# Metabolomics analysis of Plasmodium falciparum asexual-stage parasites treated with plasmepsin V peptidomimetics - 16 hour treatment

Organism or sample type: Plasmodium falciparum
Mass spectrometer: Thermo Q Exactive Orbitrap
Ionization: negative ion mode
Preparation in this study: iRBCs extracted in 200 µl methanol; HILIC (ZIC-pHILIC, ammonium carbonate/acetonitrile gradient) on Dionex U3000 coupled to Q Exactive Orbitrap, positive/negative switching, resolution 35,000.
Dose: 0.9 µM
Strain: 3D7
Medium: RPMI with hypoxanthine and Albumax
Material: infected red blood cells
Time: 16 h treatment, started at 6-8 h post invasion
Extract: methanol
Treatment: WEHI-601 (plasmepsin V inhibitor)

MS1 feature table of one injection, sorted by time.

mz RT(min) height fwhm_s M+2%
278.941 9.82 2.6e5 17 -
580.871 9.82 1.9e5 17 -
332.424 9.82 7.6e4 9 -
373.914 9.82 6.5e4 6 -
299.439 9.82 6.0e4 10 -
342.963 9.83 2.1e5 13 -
421.924 9.83 2.1e5 11 -
492.950 9.83 1.5e5 9 -
346.960 9.83 1.3e5 15 -
441.921 9.83 1.3e5 10 -
458.944 9.83 7.7e4 8 -
620.863 9.83 5.3e4 8 -
478.939 9.83 5.2e4 8 -
335.956 9.85 2.8e5 12 -
587.367 9.85 2.0e5 14 -
388.938 9.85 1.8e5 12 -
135.022 9.85 1.6e5 13 -
405.961 9.85 1.4e5 6 -
372.975 9.85 1.0e5 9 -
425.958 9.85 1.0e5 7 -
529.971 9.85 7.9e4 4 -
369.443 9.85 5.2e4 6 -
134.023 9.86 2.2e5 14 -
404.009 9.86 1.7e5 12 -
158.010 9.86 1.4e5 13 -
548.944 9.86 1.1e5 8 -
494.903 9.86 1.1e5 10 -
509.973 9.86 1.1e5 14 -
553.132 9.86 1.1e5 12 -
92.025 9.86 8.9e4 10 -
511.925 9.86 6.6e4 10 -
556.246 9.86 6.0e4 15 -
473.456 9.86 5.9e4 13 -
377.008 9.88 2.7e5 9 -
456.991 9.88 1.7e5 11 -
175.024 9.88 1.6e5 12 -
282.974 9.88 1.2e5 8 -
498.983 9.88 1.1e5 7 -
482.973 9.88 1.0e5 11 -
424.006 9.88 1.0e5 11 -
319.993 9.88 9.8e4 7 -
386.952 9.88 8.8e4 5 -
316.461 9.88 8.1e4 8 -
514.898 9.88 7.9e4 5 -
430.942 9.88 7.5e4 7 -
223.964 9.88 7.4e4 10 -
373.130 9.90 2.8e5 13 -
442.980 9.90 2.6e5 11 -
479.069 9.90 1.9e5 16 -
280.988 9.90 1.8e5 16 -
575.115 9.90 1.3e5 7 -
352.979 9.90 1.2e5 8 -
562.956 9.90 1.1e5 11 -
441.028 9.90 6.7e4 7 -
240.996 9.91 2.7e5 12 -
629.024 9.91 1.4e5 15 -
135.051 9.91 1.3e5 5 -
135.014 9.91 1.2e5 6 -
135.046 9.91 1.1e5 7 -
366.990 9.91 1.1e5 10 -
135.009 9.91 6.0e4 7 -
369.945 9.91 5.7e4 7 -
483.019 9.91 5.5e4 7 -
315.960 9.93 3.2e5 11 -
419.972 9.93 2.4e5 18 -
135.040 9.93 2.2e5 10 -
452.924 9.93 1.1e5 6 -
597.097 9.93 9.3e4 7 -
404.510 9.93 7.7e4 6 -
476.988 9.93 6.3e4 8 -
440.078 9.94 7.5e4 8 -
619.081 9.94 6.7e4 6 -
813.539 9.94 6.3e4 5 -
545.040 9.96 2.4e5 16 -
523.058 9.96 1.8e5 15 -
418.097 9.96 1.1e5 11 -
167.058 9.96 9.1e4 12 -
651.004 9.96 8.0e4 12 -
439.968 9.97 1.3e5 10 -
446.001 9.97 9.3e4 13 -
607.041 9.97 9.1e4 13 -
539.020 9.97 6.2e4 7 -
677.177 9.97 5.8e4 8 -
525.936 9.99 1.2e5 7 -
386.987 9.99 8.9e4 7 -
550.012 9.99 8.7e4 9 -
401.872 9.99 5.8e4 4 -
237.137 10.00 3.4e5 6 -
237.052 10.00 2.7e5 6 -
219.078 10.00 1.6e5 19 -
254.067 10.00 1.2e5 10 -
237.039 10.00 9.8e4 10 -
616.987 10.00 7.0e4 3 -
602.996 10.00 6.0e4 14 -
569.265 10.02 6.4e4 17 -
766.916 10.03 1.3e5 11 -
461.964 10.03 8.6e4 10 -
93.973 10.03 8.4e4 9 -
347.886 10.05 2.0e5 16 -
247.094 10.05 1.6e5 16 -
435.936 10.05 1.0e5 18 -
488.917 10.07 1.8e5 15 -
788.897 10.07 1.0e5 6 -
455.932 10.08 1.5e5 12 -
533.002 10.10 3.1e5 24 -
93.973 10.10 1.0e5 8 -
652.790 10.10 8.8e4 10 -
618.958 10.10 8.4e4 11 -
773.077 10.10 8.0e4 7 -
660.950 10.11 2.9e5 19 -
612.798 10.11 2.8e5 20 -
510.993 10.11 2.5e5 21 -
815.067 10.11 1.9e5 19 -
824.727 10.11 1.8e5 12 -
546.825 10.11 1.5e5 19 -
696.018 10.11 1.4e5 16 -
682.932 10.11 1.4e5 18 -
643.034 10.11 1.4e5 5 -
638.968 10.11 1.4e5 14 -
565.977 10.11 1.3e5 14 -
685.028 10.11 1.2e5 8 -
707.010 10.11 7.0e4 6 -
250.940 10.11 5.8e4 6 -
837.050 10.11 5.3e4 14 -
762.084 10.13 9.1e4 9 -
921.030 10.13 8.8e4 18 -
259.045 10.13 6.9e4 7 -
204.088 10.14 1.1e5 19 -
227.202 10.14 8.0e4 5 -
432.079 10.14 7.9e4 13 -
826.056 10.14 7.7e4 7 -
105.936 10.16 8.3e4 15 -
488.309 10.17 9.5e4 8 -
555.988 10.17 8.1e4 12 -
406.033 10.19 1.5e5 25 -
150.017 10.20 3.4e5 16 -
255.982 10.20 1.3e5 11 -
512.994 10.20 8.4e4 7 -
101.735 10.20 5.6e4 12 -
190.010 10.22 2.7e5 13 -
489.304 10.22 1.4e5 19 -
367.035 10.22 1.3e5 15 -
212.018 10.22 1.2e5 8 -
577.968 10.22 1.1e5 6 -
295.974 10.22 5.4e4 8 -
647.102 10.24 1.9e5 16 -
170.080 10.24 1.4e5 5 -
472.006 10.24 1.2e5 6 -
632.043 10.24 5.8e4 12 -
580.371 10.24 5.6e4 6 -
294.179 10.24 5.2e4 7 -
427.039 10.25 3.2e5 32 -
202.109 10.25 1.3e5 10 -
284.268 10.25 1.1e5 7 -
713.477 10.25 1.1e5 8 -
125.900 10.27 1.5e5 18 -
438.237 10.27 1.2e5 15 -
410.098 10.27 1.0e5 9 -
687.121 10.27 9.7e4 12 -
160.098 10.27 9.2e4 7 -
487.306 10.28 3.4e5 28 -
709.103 10.28 3.0e5 12 -
731.085 10.28 2.0e5 23 -
753.068 10.28 1.6e5 6 -
235.075 10.28 9.3e4 9 -
164.035 10.30 2.9e5 58 -
388.116 10.30 2.0e5 13 -
604.139 10.30 1.7e5 7 -
225.173 10.31 5.7e4 14 -
387.046 10.33 3.2e5 18 -
366.041 10.34 3.5e5 29 -
348.091 10.34 1.7e5 17 -
196.062 10.34 1.7e5 6 -
885.202 10.36 1.9e5 9 -
225.169 10.36 7.0e4 4 -
304.066 10.39 2.3e5 12 -
440.208 10.39 1.1e5 9 -
344.059 10.40 2.7e5 31 -
155.010 10.40 2.5e5 7 -
605.135 10.43 1.7e5 9 -
239.110 10.48 1.7e5 10 -
106.981 10.48 1.6e5 14 -
759.252 10.50 3.5e5 8 -
304.066 10.57 1.7e5 7 -
114.936 10.57 1.4e5 132 -
235.076 10.59 1.8e5 5 -
241.091 10.59 1.4e5 17 -
354.171 10.62 3.3e5 12 -
863.220 10.63 2.7e5 7 -
267.074 10.63 1.6e5 6 -
541.135 10.63 1.3e5 7 -
969.182 10.65 1.5e5 6 -
101.736 10.65 6.8e4 5 -
647.102 10.66 1.2e5 7 -
709.103 10.68 2.7e5 6 -
885.202 10.68 2.1e5 7 -
427.039 10.68 2.0e5 11 -
366.041 10.68 1.8e5 7 -
533.003 10.71 1.8e5 9 -
460.136 10.71 1.2e5 7 -
